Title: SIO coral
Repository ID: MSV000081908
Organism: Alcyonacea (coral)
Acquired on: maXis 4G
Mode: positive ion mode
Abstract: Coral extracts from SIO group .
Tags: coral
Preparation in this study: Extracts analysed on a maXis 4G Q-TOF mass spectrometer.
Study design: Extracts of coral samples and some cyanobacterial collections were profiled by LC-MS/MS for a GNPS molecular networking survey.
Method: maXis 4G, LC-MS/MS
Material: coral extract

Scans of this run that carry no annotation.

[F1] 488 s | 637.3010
463.228:7 477.230:11 477.263:7 478.233:8 515.245:7 522.227:10 531.245:10 533.254:14 534.259:11 536.246:7 550.257:16 551.263:100 552.268:44 637.302:53

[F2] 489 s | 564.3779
124.106:9 280.148:9 292.150:17 346.195:10 392.197:10 412.316:10 442.329:89 443.335:24 507.271:9 528.401:100 529.403:49 530.386:14 544.329:9 564.377:66

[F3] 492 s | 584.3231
216.097:11 426.298:80 427.303:31 512.265:8 512.370:100 513.366:26 514.326:12 548.344:77 549.362:16 550.345:20 551.367:7 569.529:17 582.355:7 584.321:53

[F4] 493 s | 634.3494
182.063:6 194.062:25 276.175:5 288.177:44 289.180:7 290.178:3 347.122:4 457.234:16 458.234:3 469.234:49 470.236:15 471.237:7 486.263:3 634.349:100

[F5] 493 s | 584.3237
216.097:11 225.143:8 302.170:10 426.296:100 427.299:27 512.370:87 513.377:26 548.347:77 549.348:18 550.342:26 551.352:10 569.532:14 581.479:8 584.326:65

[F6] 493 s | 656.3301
152.094:2 185.150:2 275.095:3 286.113:3 317.690:3 325.138:3 335.204:2 381.159:16 382.165:4 440.136:4 494.191:5 653.336:3 654.272:2 656.331:100

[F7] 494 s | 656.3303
222.040:2 262.076:2 275.083:3 353.087:3 381.158:11 389.188:3 433.957:2 440.144:3 465.229:2 494.195:3 566.089:2 653.292:6 654.302:2 656.330:100

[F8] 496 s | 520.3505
196.078:4 258.134:5 305.181:4 398.301:35 399.306:19 400.313:6 421.203:4 435.216:9 484.375:100 485.376:28 486.379:8 517.297:5 518.397:6 520.353:56

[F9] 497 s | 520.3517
398.301:45 399.306:16 400.304:4 421.201:3 435.215:2 466.376:2 484.312:3 484.375:100 485.376:21 486.375:5 495.285:3 517.400:2 518.341:3 520.352:51

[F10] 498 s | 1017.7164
398.297:17 399.307:4 484.374:100 485.377:44 486.378:4 516.402:9 517.311:3 518.428:3 520.350:69 521.355:16 522.350:22 523.353:4 524.349:3 535.265:9

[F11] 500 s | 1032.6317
484.381:7 485.382:5 500.374:6 501.373:5 508.348:7 520.355:7 521.344:6 523.263:5 530.323:30 531.327:13 535.270:100 536.210:5 536.271:36 537.268:7

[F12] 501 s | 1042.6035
500.370:7 530.324:43 531.327:17 532.330:4 535.270:100 536.272:29 536.347:6 537.274:6

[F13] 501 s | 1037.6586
484.374:4 500.372:2 530.323:100 531.326:33 532.331:6 535.270:37 536.274:4

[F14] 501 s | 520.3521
109.103:7 398.305:10 412.316:45 413.318:12 421.186:7 435.220:16 443.327:7 450.246:9 461.345:10 484.374:100 485.377:35 486.388:6 517.374:9 520.351:38

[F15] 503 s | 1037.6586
484.375:9 485.377:3 500.372:7 501.374:3 520.352:8 521.354:3 522.350:4 530.324:100 531.328:31 532.331:6 535.269:21 536.272:3 536.348:4

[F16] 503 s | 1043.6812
500.371:22 501.372:5 530.323:90 531.326:41 532.329:13 533.254:3 533.335:2 535.269:100 536.272:37 536.346:16 537.277:7 537.350:7 538.348:4

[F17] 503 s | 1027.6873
412.317:3 484.375:51 485.379:19 516.405:2 520.352:33 521.354:10 522.347:13 523.352:4 530.323:100 531.326:37 532.329:6 535.269:5

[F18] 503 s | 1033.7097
484.376:26 485.379:9 500.368:12 501.375:3 520.353:15 521.354:6 522.349:10 523.353:4 530.323:100 531.327:29 532.330:7 535.269:12 536.272:7 536.348:8

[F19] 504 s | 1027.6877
412.318:4 484.375:58 485.380:18 486.382:4 508.342:3 516.395:6 520.352:44 521.356:11 522.351:14 523.347:6 530.323:100 531.327:34 532.331:6 535.270:3

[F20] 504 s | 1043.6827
500.370:27 501.374:8 530.324:100 531.327:40 532.329:12 533.332:2 535.270:57 536.273:19 536.347:22 537.276:4 537.348:10 538.345:6 539.349:2

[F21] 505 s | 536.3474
433.201:10 434.246:8 435.253:24 436.257:10 447.217:23 448.221:7 461.232:7 500.370:100 501.373:29 502.376:7 506.229:8 507.275:30 508.276:10 536.347:38

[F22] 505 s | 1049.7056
500.371:100 501.374:27 502.379:6 530.323:17 531.326:13 532.330:4 535.270:20 536.274:8 536.348:75 537.276:3 537.350:26 538.345:25 539.346:8

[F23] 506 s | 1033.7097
484.375:64 485.377:27 500.368:44 501.372:15 520.351:45 521.353:19 522.350:20 523.352:10 530.323:100 531.328:30 535.266:11 536.348:36 537.350:12 538.347:10

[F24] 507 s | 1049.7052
500.370:100 501.373:33 502.376:7 530.323:16 531.324:13 532.331:5 535.269:22 536.271:13 536.347:82 537.272:3 537.348:21 538.345:24 539.348:6

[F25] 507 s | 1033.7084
484.374:79 485.374:40 500.371:52 501.371:23 520.353:54 521.352:17 522.351:22 523.348:12 530.322:100 531.329:33 535.269:17 536.347:40 537.352:15 538.343:13

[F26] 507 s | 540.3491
435.205:13 437.258:11 449.224:16 450.231:9 500.370:100 501.372:72 502.378:27 503.355:11 508.234:9 509.289:11 537.275:42 537.346:15 538.275:26 538.344:26

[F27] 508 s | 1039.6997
484.372:8 486.379:3 496.376:5 500.369:27 501.373:6 530.323:100 531.326:38 532.335:6 535.269:44 536.276:9 536.345:22 537.278:3 537.351:6 538.344:4

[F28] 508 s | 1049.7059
496.371:19 500.369:100 501.371:43 502.374:12 530.323:29 531.323:21 532.345:17 534.352:11 535.268:62 536.274:30 536.345:63 537.277:10 537.349:28 538.348:23

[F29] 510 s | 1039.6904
488.370:15 489.372:6 496.374:15 497.377:6 500.367:24 524.344:9 525.351:8 530.322:100 531.327:38 532.347:16 533.347:6 535.268:37 536.269:16 536.345:15

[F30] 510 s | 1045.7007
496.373:26 499.388:7 500.368:56 501.372:20 530.322:73 531.324:45 532.345:27 533.344:7 535.269:100 536.272:40 536.346:43 537.272:11 537.350:15 538.341:13

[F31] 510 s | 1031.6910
484.377:74 485.380:30 488.370:19 496.378:34 497.377:16 500.374:29 516.404:16 518.327:17 520.352:29 524.351:15 530.323:100 531.325:62 535.274:22 536.349:24

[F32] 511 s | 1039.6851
488.369:5 496.372:13 498.390:10 500.370:10 501.373:3 530.322:100 531.326:35 532.341:9 533.254:5 534.362:4 535.271:33 535.379:3 536.271:11 536.346:9

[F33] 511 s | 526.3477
116.074:60 123.085:43 243.086:35 335.163:40 340.210:44 362.241:34 435.205:42 451.209:63 488.374:91 489.378:33 523.266:76 524.273:100 524.617:39 526.354:61

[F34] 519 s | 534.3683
412.318:43 413.322:13 433.201:2 434.244:3 435.254:4 447.216:6 448.218:2 498.390:100 499.395:30 500.396:4 506.231:2 507.274:8 508.279:3 534.368:65

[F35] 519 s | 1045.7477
412.318:5 498.348:3 498.392:100 499.395:30 500.397:3 534.369:88 535.270:10 535.371:30 536.272:3 536.366:24 537.368:6

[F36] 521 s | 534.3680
412.318:33 413.320:7 498.391:100 499.393:20 500.396:4 534.367:59

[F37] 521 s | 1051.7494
412.318:6 413.320:3 498.391:100 499.394:49 500.397:11 534.368:47 535.269:8 535.371:32 536.273:5 536.366:58 537.367:22 538.370:4

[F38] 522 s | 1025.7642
153.126:5 170.153:12 193.194:20 289.253:7 426.314:5 458.398:25 459.401:10 494.375:43 495.378:13 496.374:15 512.386:100 513.389:27 514.384:29 515.386:9

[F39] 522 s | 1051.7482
412.317:6 413.321:3 498.391:100 499.394:51 500.396:12 534.367:43 535.269:5 535.371:33 536.274:5 536.366:58 537.368:25 538.370:4

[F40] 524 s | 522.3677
400.318:40 401.320:21 486.392:100 487.396:31 488.399:6 522.368:56

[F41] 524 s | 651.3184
150.099:10 460.223:9 531.240:15 545.269:10 549.250:24 550.205:8 550.258:100 551.261:54 552.271:16 559.235:11 560.240:18 567.276:10 619.292:12 651.318:89

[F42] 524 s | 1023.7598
193.194:6 400.320:7 458.396:6 486.391:100 487.395:39 488.398:8 494.375:8 512.386:18 513.386:8 514.384:7 522.368:94 523.372:32 524.366:31 525.369:9

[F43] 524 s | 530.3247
109.062:6 109.100:5 271.244:5 404.356:7 412.319:44 422.314:9 424.317:6 492.412:7 496.383:5 498.390:100 510.374:6 512.359:7 513.368:5 530.332:6

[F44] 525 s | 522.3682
400.317:45 401.320:14 402.325:3 486.392:100 487.392:24 488.395:6 522.369:68

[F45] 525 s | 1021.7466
400.320:7 401.320:2 458.397:4 486.391:100 487.393:33 488.398:4 494.373:6 512.385:12 514.392:3 522.368:87 523.371:31 524.364:23 525.368:6

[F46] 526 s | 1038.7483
486.390:93 487.396:43 488.397:11 498.392:100 499.395:52 500.397:12 522.367:52 523.368:26 524.365:42 525.369:15 534.367:61 535.370:27 536.366:49 537.369:11

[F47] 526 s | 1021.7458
170.152:17 193.199:14 289.253:7 458.396:16 486.391:100 487.393:40 488.392:14 494.377:13 512.384:42 513.393:14 514.380:8 522.369:54 523.370:20 524.365:13

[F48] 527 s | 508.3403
95.086:7 109.101:11 137.134:6 149.097:11 153.126:8 170.153:10 193.195:18 261.263:6 323.210:7 325.224:7 388.354:6 426.309:13 458.396:19 494.374:100

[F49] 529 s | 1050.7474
412.318:4 413.321:3 498.391:100 499.394:48 500.396:10 534.367:59 535.371:32 536.365:43 537.368:17 538.368:4

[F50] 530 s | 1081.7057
412.312:7 498.389:67 499.394:23 532.350:100 533.355:37 534.363:66 535.366:24 536.365:26 537.370:10 568.326:40 569.333:13 570.327:29 571.333:17 572.326:10

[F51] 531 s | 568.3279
105.071:10 289.148:11 410.301:42 446.279:15 447.282:9 448.282:12 492.360:10 496.371:18 497.372:10 532.351:100 533.355:45 534.346:26 535.349:18 565.813:10

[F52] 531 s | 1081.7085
498.336:8 498.390:100 499.394:37 500.396:8 532.352:100 533.353:40 534.361:80 535.363:27 536.370:28 568.330:45 569.326:19 570.324:35 571.325:18 572.319:6

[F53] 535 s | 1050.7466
412.319:5 413.321:3 498.390:100 499.395:46 500.397:11 534.366:56 535.370:33 536.366:49 537.367:18 538.368:3

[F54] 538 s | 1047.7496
412.317:6 498.391:100 499.393:32 500.404:20 501.409:8 534.367:77 535.370:19 536.370:26 537.376:8 538.381:6

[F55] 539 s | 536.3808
255.171:6 412.316:21 413.321:9 414.334:50 415.338:13 498.389:51 499.392:17 500.407:100 501.409:33 502.413:5 503.403:3 520.393:3 534.367:28 536.380:67

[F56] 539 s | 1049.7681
412.315:4 414.334:7 498.297:2 498.391:49 499.394:22 500.406:100 501.409:34 502.412:5 534.367:42 535.370:19 536.381:96 537.385:31 538.381:26 539.383:8

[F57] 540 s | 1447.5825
154.084:24 299.163:13 320.154:11 399.215:22 416.205:24 470.206:11 470.252:100 471.255:27 488.263:33 502.278:28 503.286:11 1067.366:10 1388.550:11 1447.587:22

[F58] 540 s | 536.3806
128.088:3 256.173:4 412.317:34 413.321:8 414.333:66 415.336:17 416.342:4 498.390:51 499.392:18 500.405:100 501.408:23 502.413:7 534.368:28 536.379:62

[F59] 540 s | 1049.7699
412.319:7 414.335:6 498.391:93 499.393:46 500.406:100 501.410:40 534.366:56 535.371:27 536.270:4 536.379:72 537.383:37 538.382:20 539.382:9 951.827:4

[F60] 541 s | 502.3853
109.103:11 135.115:5 277.251:7 446.398:8 447.473:7 482.379:20 483.370:8 484.369:8 502.386:100

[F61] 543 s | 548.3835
123.074:5 183.064:5 191.179:4 227.078:5 245.097:5 253.143:6 426.332:62 427.337:26 512.408:100 513.348:4 513.416:32 514.409:8 546.806:5 548.384:45

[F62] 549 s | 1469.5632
154.087:6 320.154:8 416.207:13 417.210:6 470.255:24 471.251:14 488.259:6 502.281:7 1447.579:6 1448.581:10 1448.668:8 1449.566:10 1450.589:6 1469.566:100

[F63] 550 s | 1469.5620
154.088:9 345.159:8 470.256:24 471.251:9 488.260:10 489.251:6 502.280:6 1418.546:6 1447.572:9 1448.580:10 1449.494:6 1449.586:11 1450.593:7 1469.567:100

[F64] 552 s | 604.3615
143.081:8 145.089:8 434.227:8 435.254:8 447.218:11 462.235:13 476.255:11 489.252:8 490.271:10 576.371:21 586.361:8 601.439:11 602.436:9 604.362:100

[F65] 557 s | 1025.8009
478.408:4 500.405:24 501.408:16 512.405:100 513.409:24 514.406:9 545.453:4 546.425:7 547.262:7 548.266:4 548.380:54 549.388:16 550.377:16 551.384:5

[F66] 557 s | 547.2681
461.198:9 473.195:11 475.203:7 476.221:20 487.246:12 488.227:10 488.252:7 489.222:6 504.250:15 512.409:18 513.406:9 515.246:8 516.252:17 547.269:100

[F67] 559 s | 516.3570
458.402:2 480.380:100 481.385:28 482.387:5 496.371:4 516.357:28

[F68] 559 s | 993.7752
193.200:5 480.379:97 481.380:30 482.383:8 494.373:8 496.379:8 500.404:100 501.412:26 502.407:5 515.413:6 516.356:95 517.360:28 518.357:26 519.353:10

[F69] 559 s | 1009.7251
194.200:3 458.398:4 459.402:3 480.301:3 480.380:100 481.385:42 482.383:5 494.375:9 495.377:6 496.374:8 516.356:72 517.360:23 518.356:24 519.356:7

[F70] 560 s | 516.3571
107.091:2 123.118:3 138.136:3 151.146:3 376.414:3 458.393:2 480.380:100 481.384:36 482.380:7 496.371:2 497.381:6 498.370:3 516.357:41

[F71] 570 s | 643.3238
203.115:43 216.140:13 363.174:19 374.189:28 471.281:83 472.287:15 507.258:40 508.260:23 509.253:20 543.235:45 543.365:17 544.242:17 545.233:38 643.324:100

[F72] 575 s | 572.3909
147.118:8 174.125:8 175.113:9 202.122:24 203.122:6 204.109:7 248.128:22 266.135:7 288.117:10 348.139:15 400.245:16 460.267:18 512.373:7 572.390:100

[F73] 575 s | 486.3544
231.132:6 266.210:6 374.226:8 402.323:5 459.726:5 486.353:100

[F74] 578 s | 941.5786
237.263:8 281.139:7 311.256:38 312.225:5 312.259:31 325.996:7 346.127:7 448.320:7 495.299:7 496.292:8 579.481:7 657.346:62 658.351:19 941.581:100

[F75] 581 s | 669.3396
203.115:44 253.214:10 353.145:11 400.213:21 436.184:22 437.193:9 497.297:17 533.275:100 534.276:21 535.275:32 569.251:34 571.249:23 605.358:20 669.340:86

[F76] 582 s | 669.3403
203.113:58 400.207:17 425.169:18 436.186:17 437.188:21 497.300:31 533.274:100 534.278:43 535.271:22 569.248:29 570.251:13 571.245:19 605.354:20 669.340:100

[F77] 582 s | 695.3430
503.243:12 521.251:11 536.311:11 563.297:11 564.303:12 565.247:11 580.303:24 581.308:21 589.290:11 591.286:10 607.288:10 675.451:8 677.343:10 695.343:100

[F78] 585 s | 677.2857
203.115:46 281.129:25 408.152:35 444.127:18 469.268:38 505.242:73 506.243:34 507.237:20 541.219:36 543.214:24 577.199:46 578.199:16 579.194:35 677.286:100

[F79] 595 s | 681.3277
465.227:41 480.252:20 503.244:34 504.249:14 521.253:26 563.300:26 564.301:11 565.245:29 589.280:12 607.290:73 608.297:19 649.297:18 679.342:15 681.327:100

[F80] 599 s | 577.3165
435.254:8 447.216:8 461.232:5 463.285:2 506.230:4 507.273:15 508.276:5 517.263:2 534.264:4 535.269:86 536.272:29 537.277:7 549.318:3 577.317:100

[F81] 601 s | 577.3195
434.245:2 435.253:9 447.218:7 461.233:4 506.230:3 507.275:18 508.279:6 534.261:3 535.220:2 535.272:81 536.274:38 537.276:6 549.322:2 577.319:100

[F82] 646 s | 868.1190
533.255:15 534.259:3 592.267:23 593.274:100 594.277:23

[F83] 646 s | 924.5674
537.226:100 538.226:40 539.186:8 569.250:7 581.229:8 613.243:41 614.245:10 645.265:44 646.271:26 922.015:25 922.135:7 922.953:7 923.010:14 924.568:35

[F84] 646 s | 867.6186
203.128:2 533.255:10 534.253:2 592.269:31 593.276:100 594.280:16

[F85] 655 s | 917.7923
480.362:5 503.358:11 521.375:10 552.400:21 565.375:29 566.380:12 579.395:76 580.397:35 581.402:10 607.393:8 639.430:66 640.432:24 641.434:8 917.792:100

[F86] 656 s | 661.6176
180.121:5 197.125:12 207.112:6 225.127:15 226.123:5 279.215:5 377.282:6 432.391:8 437.302:11 549.468:33 550.490:8 601.582:7 659.674:7 661.618:100

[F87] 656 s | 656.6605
133.095:18 151.112:19 161.097:11 179.107:11 180.116:9 197.126:30 207.114:16 207.153:9 225.128:100 226.130:12 355.294:11 467.438:19 468.445:10 546.516:11

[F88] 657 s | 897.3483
203.174:2 515.354:3 531.362:6 559.361:5 563.393:8 564.396:3 590.391:5 591.395:100 592.400:11 622.427:18 623.430:58 624.437:5 869.761:16 870.772:3

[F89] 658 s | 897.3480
203.174:2 531.362:4 558.354:2 559.364:7 563.393:11 590.389:6 591.395:100 592.398:6 622.421:16 623.430:58 624.427:6 869.760:18 870.769:4 894.767:2

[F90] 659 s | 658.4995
161.058:28 179.071:31 189.054:21 197.081:12 207.063:26 225.074:100 226.076:15 243.085:28 355.210:40 377.192:17 467.335:39 489.315:15 549.340:13 658.497:68

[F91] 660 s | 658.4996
161.056:19 179.072:31 181.085:13 207.063:44 225.075:100 243.083:20 355.212:21 356.210:13 434.250:17 467.333:20 489.314:12 546.371:41 548.387:14 658.501:87
